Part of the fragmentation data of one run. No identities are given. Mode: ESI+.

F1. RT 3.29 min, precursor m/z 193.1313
135.044 100
132.973 88
178.973 75
160.966 55
116.977 54
164.981 42
147.966 39
150.972 32
84.959 32
90.948 29
193.133 26
72.937 25
146.968 25
105.958 23
148.965 23
165.975 22
146.996 20
165.008 19
159.014 18
103.939 17
58.065 15
134.987 15
104.963 14
121.950 13
136.954 13
118.943 13
123.969 11
174.993 10

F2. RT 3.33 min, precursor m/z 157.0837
88.952 100
84.960 23
106.963 20
128.986 19
112.966 15
92.949 13
114.971 13
143.001 13
129.986 12
142.938 12
144.001 10
115.971 8
102.970 8
92.900 7
124.974 7
78.949 5
124.927 5
155.002 5
120.980 4
74.931 4
139.076 4
138.989 4
110.959 4
111.080 3
111.044 3
97.065 3
130.982 3
142.965 3

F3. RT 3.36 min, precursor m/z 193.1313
135.044 100
132.969 86
178.968 71
160.965 68
116.977 58
164.979 41
147.966 40
72.937 36
150.976 36
90.947 34
146.968 28
193.131 26
148.965 25
84.960 25
159.014 25
165.977 24
105.958 22
103.939 21
165.007 21
121.950 17
58.065 16
104.963 16
134.985 15
130.953 14
123.968 14
146.995 14
118.943 13
136.953 13

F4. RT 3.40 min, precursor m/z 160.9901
146.993 100
159.014 94
96.938 31
116.966 29
132.981 28
132.956 28
114.948 21
146.973 19
118.965 19
98.959 19
129.032 16
92.950 16
130.981 16
115.015 16
147.023 14
80.945 13
144.998 12
84.959 12
88.021 11
133.064 9
103.939 7
127.034 6
82.942 6
131.953 5
119.085 5
156.998 5
121.950 5
114.965 5

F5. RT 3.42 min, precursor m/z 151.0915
104.963 100
90.948 38
122.974 25
88.968 24
72.937 23
119.019 20
74.953 19
118.943 18
56.942 14
132.958 11
86.953 11
136.953 10
102.948 9
88.932 6
101.008 5
108.958 4
86.992 4
151.093 4
118.978 3
137.029 3
68.982 3
100.932 3
105.002 3
136.989 2
84.959 2
89.940 2
106.942 2
105.965 2

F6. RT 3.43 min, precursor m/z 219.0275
205.011 100
175.000 18
190.997 14
172.952 13
186.999 12
173.013 7
84.960 7
154.941 7
206.981 7
203.143 6
190.960 5
204.966 4
172.982 4
156.990 3
189.015 3
176.979 3
201.014 3
186.967 3
191.030 3
182.904 3
206.015 3
56.965 2

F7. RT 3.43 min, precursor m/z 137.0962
137.095 100
90.948 30
104.963 17
86.955 14
72.937 13
118.942 12
122.073 8
74.952 8
84.959 6
122.973 6
108.959 6
106.944 5
56.942 4
82.902 3

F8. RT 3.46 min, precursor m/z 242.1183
183.912 100
201.922 69
227.938 45
219.933 21
141.107 17
229.916 17
196.920 15
179.087 14
214.929 14
197.096 13
203.937 12
151.091 10
207.082 9
225.091 8
200.918 8
213.923 7
55.935 6
209.928 6
84.960 6
169.102 6
184.914 6
150.086 6
99.096 6
216.914 5
185.925 5
183.949 5
234.925 5
242.115 5

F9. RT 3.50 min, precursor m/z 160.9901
146.993 100
159.013 100
132.956 30
96.937 28
116.965 28
132.980 28
114.948 25
115.014 24
146.973 20
92.949 20
98.959 20
118.964 17
129.031 16
80.945 15
130.982 15
144.999 12
147.022 11
84.960 9
127.034 9
131.953 8
88.021 8
133.065 8
116.052 7
121.949 6
103.939 6
144.976 6
82.942 6
128.964 5

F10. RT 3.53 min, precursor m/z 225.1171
179.111 100
225.117 48
162.084 24
210.952 9
134.090 9
84.960 7
161.102 6
180.117 6
136.070 5
194.961 5
179.147 4
161.076 4
208.090 3
57.997 2
112.043 2

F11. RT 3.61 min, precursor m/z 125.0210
111.023 100
88.952 30
97.008 17
93.013 12
106.962 7
92.950 5
97.028 5
97.064 4
79.055 4
92.900 4
57.052 3
106.935 3

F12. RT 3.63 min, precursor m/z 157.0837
88.952 100
157.081 49
128.986 19
106.963 18
84.959 18
143.001 16
92.949 15
114.971 12
129.986 12
92.901 12
112.966 11
142.938 10
144.001 9
102.970 7
124.973 6
120.980 6
124.927 6
78.950 6
115.971 5
74.931 5
97.065 5
155.003 4
139.075 4
111.080 3
79.949 3
138.989 3
110.960 3
130.982 3

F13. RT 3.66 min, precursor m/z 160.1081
100.076 100
146.993 79
145.998 43
132.957 33
131.982 32
116.966 31
96.938 31
130.982 28
114.963 23
114.949 21
146.969 18
132.980 18
98.959 18
115.015 17
92.950 17
129.030 17
117.966 16
80.945 15
144.997 15
145.966 13
118.961 12
158.020 10
131.952 9
83.930 9
81.945 9
119.951 9
147.021 9
51.940 8

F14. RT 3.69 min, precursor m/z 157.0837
88.953 100
84.960 20
106.963 19
128.986 18
92.950 16
143.001 12
142.938 12
112.966 11
92.900 10
114.971 10
129.986 9
144.001 9
102.970 8
124.974 6
124.927 6
115.970 5
120.980 5
74.931 5
155.002 5
138.989 4
110.959 4
97.065 4
111.081 3
139.075 3
130.982 3
79.949 3
93.069 2
78.949 2

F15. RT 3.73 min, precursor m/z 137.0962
137.096 100
90.947 50
104.963 34
72.937 21
86.955 19
84.960 13
122.973 12
118.943 12
121.971 12
74.953 10
86.966 9
110.060 9
102.948 8
106.945 8
121.029 7
56.943 7
119.018 7
75.109 6
95.087 6
100.007 5

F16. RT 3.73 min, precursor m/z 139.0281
84.960 100
74.096 58
88.952 37
102.970 20
111.023 9
114.089 8
106.963 7
120.981 6
96.078 4
112.966 3
97.064 3

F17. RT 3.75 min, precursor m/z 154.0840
113.019 100
141.013 58
84.960 39
85.963 29
140.940 13
90.948 13
90.903 12
99.003 11
86.954 10
123.003 9
108.958 8
104.963 7
71.952 7
103.974 6
102.970 6
122.929 5
106.944 5
154.086 5
72.937 5
95.008 4
86.965 4
111.023 4
136.953 4
118.943 4
127.035 3
122.975 3
80.993 3
109.065 3

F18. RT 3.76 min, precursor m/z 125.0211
111.023 100
88.953 24
97.008 20
93.013 13
78.997 6
106.963 6
97.065 5
92.949 4
79.053 3

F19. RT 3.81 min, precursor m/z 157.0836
88.952 100
106.963 21
128.987 17
84.960 16
92.950 16
143.001 15
112.966 10
142.937 10
92.900 10
114.970 10
144.001 8
129.986 8
124.973 6
86.096 5
115.970 5
102.970 5
155.002 5
97.065 5
124.927 5
110.959 5
74.931 4
120.980 4
138.988 4
130.983 4
78.950 3
111.080 3
93.071 3
97.029 2

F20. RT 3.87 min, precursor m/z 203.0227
189.002 100
170.990 17
185.007 16
174.987 16
132.102 14
86.097 6
193.003 5
156.979 5
161.010 5
84.959 4
173.006 4
144.997 3
56.965 3
154.996 3
158.990 3
70.980 3
157.135 2
102.092 2
152.984 2
190.010 2
110.976 2
140.978 2

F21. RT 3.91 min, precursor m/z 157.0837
88.953 100
84.960 19
106.963 19
92.950 18
128.987 18
143.000 12
114.971 12
129.986 11
112.966 11
142.938 10
92.901 9
144.000 7
124.973 6
115.970 6
102.970 6
124.927 5
120.980 5
155.003 5
110.959 5
74.931 4
138.990 4
97.065 4
139.076 3
130.982 3
143.024 3
111.081 3
78.950 3
129.963 3

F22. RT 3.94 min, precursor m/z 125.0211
111.023 100
88.953 24
97.008 17
93.012 13
106.963 4
97.028 4
79.054 3
78.997 3
97.077 3
86.056 3

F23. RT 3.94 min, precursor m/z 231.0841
231.084 100
198.987 28
183.912 28
217.955 19
84.960 15
201.923 15
203.021 14
199.943 11
217.031 9
188.924 9
184.968 8
203.938 6
213.960 6
170.914 5
216.922 5
185.011 5
164.983 5
168.974 5
219.933 4
199.023 4
185.929 3
221.031 3
102.971 3

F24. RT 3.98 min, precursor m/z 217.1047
217.105 100
203.017 37
185.009 14
189.003 9
202.964 7
84.960 6
173.006 6
199.023 3
188.923 3
198.987 3
154.995 2
129.071 2
167.000 2
201.923 2
183.913 2
187.019 2
80.948 2
170.990 2
141.022 2
102.971 1
171.031 1
204.016 1
131.001 1
56.018 1
51.013 1

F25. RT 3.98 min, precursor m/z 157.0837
88.953 100
106.963 20
84.960 17
92.950 17
128.987 15
143.002 12
129.986 11
142.938 11
112.966 11
114.971 11
97.065 9
92.901 9
144.002 8
124.974 7
102.970 6
111.080 5
74.931 5
115.970 5
124.927 4
138.990 4
110.959 4
78.950 4
139.075 4
155.003 4
120.981 3
93.069 3
69.070 3
94.956 3

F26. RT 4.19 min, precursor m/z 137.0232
84.960 100
74.096 71
88.952 38
102.970 21
111.023 12
114.089 12
120.981 6
106.963 5
96.078 4
112.966 3
93.070 2
133.107 2
88.883 2

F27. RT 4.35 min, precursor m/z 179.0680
179.065 100
104.964 54
90.948 49
150.969 35
118.943 34
132.959 33
84.960 32
136.953 30
119.018 24
122.974 21
159.014 20
72.938 18
74.953 15
164.949 13
56.943 12
147.967 12
147.021 10
88.968 10
146.994 10
103.939 10
121.951 9
165.977 9
116.976 9
165.006 9
86.954 8
124.975 8
132.999 8
108.959 7

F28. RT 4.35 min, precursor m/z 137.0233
84.960 100
74.096 72
88.953 41
102.971 20
114.089 13
111.023 13
120.980 6
106.962 5
125.040 5
96.079 4
97.065 3
112.968 2
90.954 2
62.930 2

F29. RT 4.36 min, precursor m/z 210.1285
192.095 100
150.085 53
193.101 48
191.089 27
151.091 25
149.079 14
148.106 9
163.117 5
164.124 5
122.090 4
149.111 4
210.128 3
147.099 3
136.106 3
173.079 3
137.112 3
174.085 2
123.096 2
194.105 2
121.083 1

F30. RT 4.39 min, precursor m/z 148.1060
148.106 100
84.960 18
121.083 13
102.970 2
120.091 1
111.023 1
125.003 1
106.992 1
146.092 1
121.028 1
88.075 1

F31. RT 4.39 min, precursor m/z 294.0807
266.086 100
265.079 37
284.096 33
283.090 13
248.077 9
294.079 7
178.047 7
56.965 6
179.053 6
84.960 5
196.058 5
220.081 5
219.074 5
197.064 5
247.068 4
267.088 4
221.089 3
248.901 3
222.095 3
137.112 2
280.103 2
224.053 2
266.910 1
235.068 1
211.045 1
285.101 1
239.100 1
279.095 1

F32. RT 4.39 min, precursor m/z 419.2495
192.095 100
210.128 65
193.101 49
191.089 24
150.085 21
151.091 9
149.079 5
211.132 4
148.106 3
164.124 3
163.117 2
194.105 2
149.111 1
122.090 1

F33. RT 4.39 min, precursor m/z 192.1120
150.085 100
151.091 21
148.106 19
122.090 16
174.085 4
149.112 4
173.079 4
123.096 3
147.098 2
146.090 2
145.084 1

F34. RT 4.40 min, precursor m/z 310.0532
281.052 100
282.058 97
148.106 57
135.098 55
310.053 54
134.090 52
292.021 47
137.112 36
136.105 32
293.029 22
248.032 20
147.099 20
264.025 19
149.112 17
280.044 11
133.084 11
164.123 11
291.014 11
193.047 10
192.040 10
265.028 8
90.947 8
249.036 8
149.078 7
222.016 7
224.032 6
235.045 6
74.953 6

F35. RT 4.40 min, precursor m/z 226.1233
180.118 100
226.123 60
179.112 53
162.084 26
163.091 13
134.090 13
136.069 9
135.096 6
161.104 6
181.124 4
161.077 3
162.106 3
209.095 3
208.113 2
137.076 2
133.085 2
180.146 2
151.089 2
135.063 2
212.965 1
190.079 1
90.976 1
152.096 1
98.090 1

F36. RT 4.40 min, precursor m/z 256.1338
150.085 100
151.092 48
242.929 43
208.113 28
124.091 15
135.096 13
84.960 13
162.107 13
180.117 11
224.109 9
225.115 8
209.121 8
216.914 7
200.920 7
214.933 7
125.099 7
152.095 7
153.095 7
224.920 7
138.083 6
196.921 5
150.112 5
241.928 5
123.085 4
89.047 4
234.926 4
228.910 4
178.104 4

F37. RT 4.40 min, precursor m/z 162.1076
162.109 100
135.099 46
84.960 45
136.106 41
102.969 13
134.091 10
133.084 8
145.084 5
120.979 5
144.078 5
132.078 4
148.973 3
88.952 3
146.090 2
121.084 2
98.987 2
70.942 2
116.998 2
130.963 1
135.010 1
120.076 1
86.973 1
72.957 1
144.993 1
103.940 1
160.094 1
117.067 1
116.948 1

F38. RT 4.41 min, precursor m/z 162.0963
104.963 100
137.112 94
136.106 67
88.968 57
132.958 36
74.953 25
72.937 24
105.935 22
150.968 21
90.948 19
118.943 16
134.090 16
56.943 14
123.096 14
86.953 13
146.090 13
145.084 12
122.974 11
99.935 11
122.090 9
135.096 8
102.947 8
133.084 8
117.947 7
55.935 7
147.097 6
100.932 5
89.940 5

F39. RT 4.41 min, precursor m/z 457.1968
266.086 100
265.079 64
267.091 33
284.097 32
457.191 30
283.090 21
455.185 16
439.163 13
248.076 13
411.168 11
438.156 11
285.101 11
247.071 9
178.048 9
412.173 9
321.091 8
56.965 6
219.075 6
179.053 6
196.058 5
264.074 5
220.082 5
322.102 5
440.168 5
221.088 5
320.084 4
197.064 4
249.081 3

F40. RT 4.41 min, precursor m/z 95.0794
95.079 100
67.054 11
68.057 3
93.068 2

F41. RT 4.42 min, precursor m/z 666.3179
457.197 100
266.085 73
456.190 69
265.079 47
267.091 29
455.188 21
192.095 20
284.096 19
439.164 18
210.130 15
458.195 14
283.090 13
416.311 12
247.069 12
438.159 10
191.093 9
416.439 9
248.078 8
440.170 8
193.101 8
411.172 7
321.089 7
285.103 7
322.097 7
92.040 5

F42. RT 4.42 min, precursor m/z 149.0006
84.960 100
121.084 74
122.091 32

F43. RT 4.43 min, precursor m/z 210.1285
192.095 100
150.085 51
193.102 47
191.089 27
151.091 24
149.080 13
148.106 9
122.091 5
163.117 5
164.124 4
149.111 4
210.129 4
147.099 3
136.107 3
151.117 2
137.112 2
151.840 2
173.078 2
123.098 2

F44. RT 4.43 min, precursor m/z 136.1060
136.106 100
120.076 4
121.083 4
84.960 3
85.963 3
104.964 3
91.054 2
118.073 2
119.069 2
134.091 1
133.084 1
117.067 1
102.029 1
86.953 1

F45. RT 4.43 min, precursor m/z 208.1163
191.089 100
192.095 71
149.079 47
150.085 34
190.083 17
148.073 8
147.099 8
162.110 6
163.117 6
148.106 5
121.084 4
122.090 3
136.106 3
135.099 3
173.079 3
146.092 2
172.072 2
84.960 1

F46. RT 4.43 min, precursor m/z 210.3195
192.095 100
193.101 52
150.085 51
191.089 25
151.091 24
149.079 13
148.106 9
163.116 5
164.122 5
194.105 4
122.091 4
136.106 3
149.112 3
137.113 3
147.099 2
152.095 2
123.097 2
173.080 2
174.086 2
193.141 2
151.116 2
192.063 2
121.083 2
191.128 1
184.789 1

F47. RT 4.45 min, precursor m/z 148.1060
84.960 100
148.106 33
102.970 13
121.084 7
111.023 7
125.003 5
106.992 3
120.981 3
88.076 3
139.018 2
121.029 2
97.008 2
120.077 1
78.997 1
121.010 1

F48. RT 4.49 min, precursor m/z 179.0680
179.064 100
104.963 44
90.948 37
84.960 30
150.970 29
136.953 28
132.959 27
118.943 26
119.019 20
122.974 17
72.937 15
159.013 14
147.965 13
103.939 11
164.948 10
74.952 9
121.949 9
146.994 9
147.020 9
165.976 8
88.952 8
132.999 8
88.968 7
108.958 7
160.962 7
146.970 6
56.942 6
102.970 6

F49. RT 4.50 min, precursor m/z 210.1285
192.095 100
193.101 47
150.085 44
191.089 23
151.091 21
149.079 12
148.105 6
164.123 4
149.112 4
163.117 4
210.126 4
147.100 3
122.090 3
194.105 3
173.079 2
150.112 2
137.113 2
136.107 2
174.086 2
192.065 2
123.097 2
145.966 1
151.043 1

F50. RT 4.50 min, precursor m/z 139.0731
84.960 100
74.096 92
88.953 41
102.970 20
114.089 19
111.023 14
139.076 8
106.963 7
96.079 7
120.981 3
125.040 3
93.070 3
97.065 3
121.040 3
112.966 2

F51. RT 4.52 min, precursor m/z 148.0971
84.960 100
102.970 17
111.023 8
120.981 5
125.003 5
88.076 3
97.007 3
139.017 2
121.025 2
106.991 2
88.952 1
116.986 1

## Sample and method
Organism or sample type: Mus musculus
Mass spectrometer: Q Exactive HF
Material: pancreatic islets
Dataset: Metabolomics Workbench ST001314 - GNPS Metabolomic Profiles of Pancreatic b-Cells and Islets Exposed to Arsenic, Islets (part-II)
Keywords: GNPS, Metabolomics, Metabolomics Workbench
